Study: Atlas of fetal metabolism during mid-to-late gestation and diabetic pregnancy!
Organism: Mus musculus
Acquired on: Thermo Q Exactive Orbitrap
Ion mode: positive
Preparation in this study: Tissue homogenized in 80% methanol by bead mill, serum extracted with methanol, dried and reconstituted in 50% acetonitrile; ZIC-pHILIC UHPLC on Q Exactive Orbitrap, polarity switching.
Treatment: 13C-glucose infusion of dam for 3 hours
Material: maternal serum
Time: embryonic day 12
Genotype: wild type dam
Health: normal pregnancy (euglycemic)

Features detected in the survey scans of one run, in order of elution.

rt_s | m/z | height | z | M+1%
233 | 104.059 | 1.3e4 | - | -
236 | 166.072 | 2.9e5 | 1 | 9
236 | 325.153 | 1.1e5 | - | -
236 | 149.080 | 1.0e5 | - | -
236 | 227.124 | 9.7e4 | - | -
236 | 221.113 | 9.3e4 | - | -
236 | 136.048 | 5.9e4 | - | -
236 | 199.156 | 5.2e4 | - | -
236 | 158.138 | 4.0e4 | - | -
236 | 214.050 | 4.0e4 | - | -
236 | 246.097 | 1.3e4 | - | -
239 | 166.107 | 2.2e5 | - | -
239 | 166.142 | 1.6e5 | - | -
239 | 181.052 | 1.4e5 | - | -
239 | 200.237 | 1.3e5 | - | -
239 | 241.154 | 1.2e5 | 1 | 15
239 | 114.098 | 9.9e4 | - | -
239 | 115.063 | 9.1e4 | - | -
239 | 212.176 | 8.5e4 | - | -
239 | 185.057 | 8.1e4 | - | -
239 | 212.130 | 7.9e4 | - | -
239 | 237.086 | 6.7e4 | - | -
239 | 114.080 | 6.6e4 | - | -
239 | 114.035 | 6.3e4 | - | -
239 | 198.079 | 5.4e4 | - | -
239 | 158.095 | 5.2e4 | - | -
239 | 114.062 | 5.0e4 | - | -
239 | 174.076 | 4.4e4 | - | -
239 | 158.170 | 4.1e4 | - | -
239 | 300.119 | 3.9e4 | - | -
239 | 652.374 | 3.2e4 | - | -
239 | 158.110 | 2.9e4 | - | -
239 | 158.112 | 2.6e4 | - | -
239 | 138.055 | 2.4e4 | - | -
239 | 212.078 | 2.4e4 | - | -
239 | 175.107 | 2.2e4 | - | -
239 | 114.074 | 2.1e4 | - | -
239 | 156.065 | 1.8e4 | - | -
239 | 171.062 | 1.7e4 | - | -
239 | 208.063 | 1.5e4 | - | -
239 | 254.122 | 1.4e4 | - | -
239 | 104.099 | 1.3e4 | - | -
243 | 114.055 | 3.0e5 | 1 | 6
243 | 226.081 | 2.0e5 | 1 | 12
243 | 377.173 | 2.0e5 | 1 | 22
243 | 294.154 | 2.0e5 | 1 | 31
243 | 148.133 | 1.7e5 | - | -
243 | 186.112 | 1.0e5 | - | -
243 | 331.164 | 7.2e4 | 1 | 30
243 | 210.050 | 6.9e4 | - | -
243 | 188.067 | 6.1e4 | - | -
243 | 300.173 | 5.5e4 | - | -
243 | 313.175 | 5.4e4 | - | -
243 | 103.054 | 4.6e4 | - | -
243 | 131.049 | 2.8e4 | - | -
243 | 276.143 | 2.8e4 | - | -
243 | 212.116 | 2.7e4 | - | -
243 | 447.357 | 2.6e4 | - | -
243 | 336.191 | 2.3e4 | - | -
243 | 346.131 | 2.2e4 | - | -
243 | 178.035 | 1.9e4 | - | -
243 | 802.380 | 1.8e4 | - | -
243 | 339.140 | 1.8e4 | - | -
243 | 269.149 | 1.7e4 | - | -
243 | 207.039 | 1.6e4 | - | -
243 | 91.054 | 1.4e4 | - | -
246 | 162.076 | 1.8e5 | - | -
246 | 214.137 | 1.7e5 | - | -
246 | 166.028 | 1.5e5 | - | -
246 | 166.064 | 1.4e5 | - | -
246 | 166.110 | 1.2e5 | - | -
246 | 166.094 | 1.0e5 | - | -
246 | 298.113 | 9.3e4 | - | -
246 | 338.086 | 8.7e4 | - | -
246 | 315.079 | 8.5e4 | - | -
246 | 166.078 | 8.5e4 | - | -
246 | 404.217 | 7.9e4 | 1 | 26
246 | 211.128 | 6.3e4 | - | -
246 | 167.083 | 6.3e4 | - | -
246 | 150.076 | 6.3e4 | - | -
246 | 419.204 | 5.8e4 | 1 | 31
246 | 149.059 | 5.3e4 | - | -
246 | 166.057 | 5.2e4 | - | -
246 | 143.118 | 4.2e4 | - | -
246 | 166.097 | 3.5e4 | - | -
246 | 212.052 | 3.3e4 | - | -
246 | 158.063 | 3.0e4 | - | -
246 | 244.063 | 2.8e4 | - | -
246 | 118.065 | 2.8e4 | - | -
246 | 324.128 | 2.7e4 | - | -
246 | 213.134 | 2.4e4 | - | -
246 | 117.102 | 2.2e4 | - | -
246 | 111.055 | 1.8e4 | - | -
246 | 106.086 | 1.5e4 | - | -
246 | 421.136 | 1.5e4 | - | -
246 | 314.159 | 1.4e4 | - | -
246 | 104.043 | 1.3e4 | - | -
246 | 274.273 | 1.3e4 | - | -
249 | 302.159 | 8.9e4 | - | -
249 | 137.037 | 5.2e4 | - | -
249 | 406.132 | 4.7e4 | - | -
249 | 339.089 | 4.0e4 | - | -
249 | 168.122 | 3.6e4 | - | -
249 | 222.169 | 3.5e4 | - | -
249 | 301.138 | 2.9e4 | - | -
249 | 332.184 | 2.0e4 | - | -
249 | 152.037 | 1.5e4 | - | -
249 | 452.320 | 1.5e4 | - | -
252 | 446.217 | 9.7e4 | - | -
252 | 240.142 | 6.7e4 | - | -
252 | 781.253 | 3.4e4 | 1 | 56
252 | 402.139 | 3.0e4 | - | -
252 | 340.092 | 2.4e4 | - | -
252 | 445.221 | 2.4e4 | - | -
252 | 341.096 | 2.3e4 | - | -
252 | 383.204 | 2.0e4 | - | -
252 | 112.076 | 1.5e4 | - | -
256 | 298.166 | 2.9e5 | 1 | 10
256 | 281.139 | 2.6e5 | 1 | 12
256 | 258.080 | 2.2e5 | - | -
256 | 265.138 | 1.9e5 | 1 | 27
256 | 101.060 | 1.2e5 | - | -
256 | 252.124 | 1.2e5 | 1 | 19
256 | 303.121 | 9.9e4 | - | -
256 | 384.202 | 7.9e4 | - | -
256 | 297.170 | 6.7e4 | - | -
256 | 280.143 | 6.1e4 | - | -
256 | 257.084 | 5.0e4 | - | -
256 | 144.095 | 4.2e4 | - | -
256 | 71.050 | 3.9e4 | - | -
256 | 227.138 | 3.5e4 | - | -
256 | 360.067 | 2.9e4 | - | -
256 | 88.066 | 2.7e4 | - | -
256 | 251.128 | 2.6e4 | - | -
256 | 329.083 | 2.6e4 | - | -
256 | 341.012 | 1.7e4 | - | -
259 | 254.140 | 1.8e5 | 1 | 13
259 | 137.097 | 7.4e4 | - | -
259 | 132.083 | 7.0e4 | - | -
259 | 302.124 | 6.9e4 | - | -
259 | 212.174 | 6.4e4 | - | -
259 | 237.113 | 5.6e4 | - | -
259 | 88.085 | 5.2e4 | - | -
259 | 137.122 | 5.0e4 | - | -
259 | 88.054 | 4.6e4 | - | -
259 | 137.086 | 4.2e4 | - | -
259 | 88.098 | 4.0e4 | - | -
259 | 341.156 | 3.9e4 | - | -
259 | 253.143 | 3.9e4 | - | -
259 | 83.050 | 3.5e4 | - | -
259 | 263.036 | 3.4e4 | - | -
259 | 255.134 | 3.3e4 | - | -
259 | 178.086 | 2.9e4 | - | -
259 | 752.248 | 2.7e4 | - | -
259 | 154.086 | 2.4e4 | - | -
259 | 208.098 | 2.4e4 | - | -
259 | 303.070 | 2.3e4 | - | -
259 | 330.059 | 1.8e4 | - | -
259 | 147.076 | 1.8e4 | - | -
259 | 196.117 | 1.7e4 | - | -
262 | 268.174 | 2.2e5 | 1 | 12
262 | 412.233 | 1.3e5 | 1 | 17
262 | 144.121 | 1.3e5 | - | -
262 | 212.127 | 1.2e5 | - | -
262 | 132.060 | 1.2e5 | - | -
262 | 204.043 | 9.7e4 | - | -
262 | 214.098 | 8.7e4 | - | -
262 | 212.084 | 8.3e4 | - | -
262 | 356.171 | 8.2e4 | - | -
262 | 144.055 | 8.0e4 | - | -
262 | 148.096 | 7.4e4 | - | -
262 | 212.011 | 7.4e4 | - | -
262 | 175.071 | 7.1e4 | - | -
262 | 212.105 | 6.8e4 | - | -
262 | 372.147 | 6.8e4 | - | -
262 | 144.081 | 6.1e4 | - | -
262 | 213.094 | 5.6e4 | - | -
262 | 190.070 | 4.6e4 | - | -
262 | 194.048 | 4.3e4 | - | -
262 | 411.237 | 3.4e4 | - | -
262 | 316.136 | 3.2e4 | - | -
262 | 212.073 | 2.8e4 | - | -
262 | 144.090 | 2.6e4 | - | -
262 | 85.026 | 2.0e4 | - | -
262 | 480.160 | 1.7e4 | - | -
265 | 76.076 | 3.2e5 | - | -
265 | 132.141 | 2.1e5 | - | -
265 | 470.238 | 1.3e5 | - | -
265 | 144.083 | 1.3e5 | - | -
265 | 144.147 | 1.1e5 | - | -
265 | 262.164 | 1.1e5 | - | -
265 | 212.060 | 1.0e5 | - | -
265 | 145.049 | 7.8e4 | - | -
265 | 137.026 | 7.6e4 | - | -
265 | 240.108 | 6.8e4 | - | -
265 | 361.126 | 5.8e4 | - | -
265 | 144.106 | 5.1e4 | - | -
265 | 316.085 | 4.1e4 | - | -
265 | 219.169 | 3.9e4 | - | -
265 | 350.143 | 3.5e4 | - | -
265 | 442.208 | 3.4e4 | - | -
265 | 469.243 | 3.1e4 | - | -
265 | 132.093 | 3.0e4 | - | -
265 | 176.065 | 2.6e4 | - | -
265 | 312.145 | 2.5e4 | - | -
265 | 203.081 | 2.4e4 | - | -
265 | 140.070 | 2.0e4 | - | -
265 | 231.107 | 1.9e4 | - | -
265 | 231.170 | 1.9e4 | - | -
265 | 83.061 | 1.5e4 | - | -
265 | 290.268 | 1.5e4 | - | -
265 | 159.076 | 1.5e4 | - | -
269 | 343.188 | 2.7e5 | 1 | 15
269 | 268.139 | 2.4e5 | 1 | 12
269 | 197.113 | 2.2e5 | - | -
269 | 370.232 | 1.9e5 | 1 | 22
269 | 193.094 | 1.8e5 | - | -
269 | 221.091 | 1.7e5 | - | -
269 | 258.094 | 1.7e5 | 1 | 20
269 | 326.180 | 1.3e5 | - | -
269 | 233.041 | 1.1e5 | - | -
269 | 118.050 | 1.0e5 | - | -
269 | 232.128 | 8.9e4 | - | -
269 | 209.068 | 8.5e4 | - | -
269 | 420.317 | 5.6e4 | - | -
269 | 271.139 | 2.6e4 | - | -
269 | 194.102 | 2.2e4 | - | -
269 | 115.123 | 2.1e4 | - | -
269 | 84.080 | 1.5e4 | - | -
272 | 250.050 | 2.5e5 | 1 | 8
272 | 132.143 | 1.7e5 | - | -
272 | 231.073 | 1.3e5 | - | -
272 | 159.027 | 1.3e5 | - | -
272 | 144.056 | 1.2e5 | - | -
272 | 168.076 | 1.1e5 | - | -
272 | 144.149 | 8.8e4 | - | -
272 | 411.146 | 8.4e4 | - | -
272 | 144.097 | 7.9e4 | - | -
272 | 267.133 | 6.3e4 | - | -
272 | 258.107 | 5.9e4 | - | -
272 | 192.065 | 5.4e4 | - | -
272 | 430.153 | 5.1e4 | - | -
272 | 382.199 | 4.6e4 | - | -
272 | 514.311 | 4.3e4 | - | -
272 | 439.184 | 4.2e4 | - | -
272 | 175.001 | 4.2e4 | - | -
272 | 145.099 | 4.1e4 | - | -
272 | 618.389 | 3.3e4 | - | -
272 | 364.135 | 3.2e4 | - | -
272 | 210.079 | 3.1e4 | - | -
272 | 136.075 | 2.9e4 | - | -
272 | 254.110 | 2.8e4 | - | -
272 | 200.175 | 2.8e4 | - | -
272 | 405.198 | 2.6e4 | - | -
272 | 428.154 | 2.0e4 | - | -
275 | 132.119 | 2.0e5 | 1 | 8
275 | 132.086 | 1.6e5 | - | -
275 | 117.139 | 1.4e5 | - | -
275 | 413.372 | 1.3e5 | - | -
275 | 121.037 | 1.2e5 | - | -
275 | 455.187 | 1.1e5 | - | -
275 | 340.295 | 1.0e5 | - | -
275 | 321.041 | 8.8e4 | - | -
275 | 411.356 | 5.7e4 | - | -
275 | 250.079 | 5.1e4 | - | -
275 | 420.178 | 4.3e4 | - | -
275 | 768.396 | 4.3e4 | - | -
275 | 610.105 | 3.7e4 | - | -
275 | 161.092 | 3.7e4 | - | -
275 | 339.154 | 3.5e4 | - | -
275 | 152.070 | 3.1e4 | - | -
275 | 306.165 | 2.4e4 | - | -
275 | 277.094 | 2.0e4 | - | -
278 | 85.028 | 1.2e5 | - | -
278 | 121.086 | 1.0e5 | - | -
278 | 261.120 | 8.9e4 | - | -
278 | 399.018 | 6.4e4 | - | -
278 | 236.072 | 4.3e4 | - | -
278 | 120.076 | 3.6e4 | - | -
278 | 532.128 | 3.4e4 | - | -
278 | 419.132 | 3.1e4 | - | -
278 | 132.114 | 3.0e4 | - | -
278 | 207.130 | 3.0e4 | - | -
278 | 508.131 | 3.0e4 | - | -
278 | 100.112 | 2.8e4 | - | -
278 | 274.175 | 2.6e4 | - | -
278 | 121.065 | 2.2e4 | - | -
281 | 204.157 | 2.1e5 | - | -
281 | 122.069 | 2.0e5 | - | -
281 | 204.109 | 1.6e5 | - | -
281 | 204.141 | 1.3e5 | - | -
281 | 204.106 | 9.6e4 | - | -
281 | 132.111 | 4.2e4 | - | -
281 | 101.071 | 3.6e4 | - | -
281 | 277.175 | 2.5e4 | - | -
281 | 320.044 | 2.4e4 | - | -
281 | 179.004 | 2.0e4 | - | -
284 | 202.118 | 3.6e5 | 1 | 11
284 | 204.202 | 3.5e5 | - | -
284 | 102.066 | 1.4e5 | - | -
284 | 118.105 | 1.1e5 | - | -
284 | 204.101 | 1.1e5 | - | -
284 | 121.108 | 1.1e5 | - | -
284 | 132.106 | 1.0e5 | - | -
284 | 201.195 | 1.0e5 | - | -
284 | 121.067 | 7.0e4 | - | -
284 | 121.075 | 6.7e4 | - | -
284 | 132.123 | 5.4e4 | - | -
284 | 252.180 | 3.3e4 | - | -
284 | 321.201 | 3.1e4 | - | -
284 | 100.112 | 3.1e4 | - | -
284 | 237.195 | 3.0e4 | - | -
284 | 121.055 | 2.6e4 | - | -
284 | 83.029 | 2.2e4 | - | -
284 | 318.190 | 2.1e4 | - | -
284 | 333.168 | 1.4e4 | - | -
287 | 204.132 | 2.4e5 | - | -
287 | 118.069 | 1.4e5 | - | -
287 | 133.133 | 4.9e4 | - | -
287 | 132.108 | 4.6e4 | - | -
287 | 445.163 | 4.5e4 | - | -
287 | 176.139 | 4.2e4 | - | -
287 | 121.053 | 3.0e4 | - | -
287 | 434.333 | 2.2e4 | - | -
287 | 719.238 | 2.2e4 | - | -
287 | 341.173 | 1.8e4 | - | -
287 | 194.097 | 1.8e4 | - | -
287 | 769.252 | 1.8e4 | - | -
291 | 204.197 | 2.4e5 | 1 | 10
291 | 186.073 | 2.2e5 | - | -
291 | 118.098 | 2.1e5 | 1 | 16
291 | 118.103 | 1.6e5 | - | -
291 | 118.077 | 1.5e5 | - | -
291 | 312.110 | 1.1e5 | 1 | 26
291 | 320.180 | 9.6e4 | 1 | 26
291 | 121.106 | 8.0e4 | - | -
291 | 334.092 | 4.8e4 | 1 | 34
291 | 319.053 | 4.6e4 | - | -
291 | 235.164 | 4.5e4 | - | -
291 | 107.967 | 4.2e4 | - | -
291 | 190.082 | 4.0e4 | - | -
291 | 745.273 | 3.2e4 | 1 | 53
291 | 854.306 | 2.6e4 | - | -
291 | 90.092 | 2.4e4 | - | -
291 | 75.133 | 2.3e4 | - | -
291 | 262.128 | 2.3e4 | - | -
291 | 325.142 | 2.2e4 | - | -
291 | 169.133 | 1.6e4 | - | -
291 | 375.178 | 1.5e4 | - | -
294 | 211.068 | 2.3e5 | - | -
294 | 150.037 | 1.1e5 | - | -
294 | 292.149 | 6.1e4 | - | -
294 | 197.053 | 2.5e4 | - | -
294 | 286.158 | 2.4e4 | - | -
294 | 187.107 | 2.3e4 | - | -
294 | 172.040 | 2.1e4 | - | -
294 | 184.063 | 1.6e4 | - | -
297 | 765.225 | 3.1e5 | 1 | 47
297 | 118.122 | 2.5e5 | 1 | 10
297 | 118.095 | 2.3e5 | - | -
297 | 118.092 | 1.8e5 | - | -
297 | 104.053 | 1.6e5 | - | -
297 | 361.145 | 1.4e5 | - | -
297 | 150.077 | 1.2e5 | - | -
297 | 150.051 | 1.1e5 | - | -
297 | 150.106 | 1.0e5 | - | -
297 | 130.050 | 1.0e5 | - | -
297 | 151.057 | 9.0e4 | - | -
297 | 338.137 | 6.2e4 | - | -
297 | 733.252 | 5.7e4 | 1 | 40
297 | 269.087 | 5.0e4 | - | -
297 | 388.189 | 3.5e4 | - | -
297 | 102.055 | 3.4e4 | - | -
297 | 291.069 | 3.3e4 | - | -
297 | 150.044 | 3.1e4 | - | -
297 | 213.075 | 2.5e4 | - | -
297 | 307.043 | 2.0e4 | - | -
297 | 827.262 | 1.8e4 | - | -
300 | 205.085 | 7.9e4 | - | -
300 | 174.123 | 4.7e4 | - | -
300 | 319.114 | 4.3e4 | - | -
300 | 155.045 | 3.6e4 | - | -
300 | 227.042 | 3.5e4 | - | -
300 | 192.097 | 2.5e4 | - | -
300 | 763.229 | 2.5e4 | - | -
300 | 191.102 | 2.3e4 | - | -
300 | 184.133 | 2.0e4 | - | -
303 | 132.065 | 1.2e5 | - | -
303 | 393.175 | 1.2e5 | 1 | 24
303 | 150.079 | 1.2e5 | - | -
303 | 431.167 | 1.1e5 | - | -
303 | 150.039 | 9.0e4 | - | -
303 | 118.096 | 8.8e4 | - | -
303 | 249.060 | 7.7e4 | - | -
303 | 150.108 | 7.7e4 | - | -
303 | 354.147 | 5.1e4 | - | -
303 | 251.196 | 3.4e4 | - | -
303 | 150.033 | 3.3e4 | - | -
303 | 174.148 | 2.8e4 | - | -
303 | 160.075 | 2.8e4 | - | -
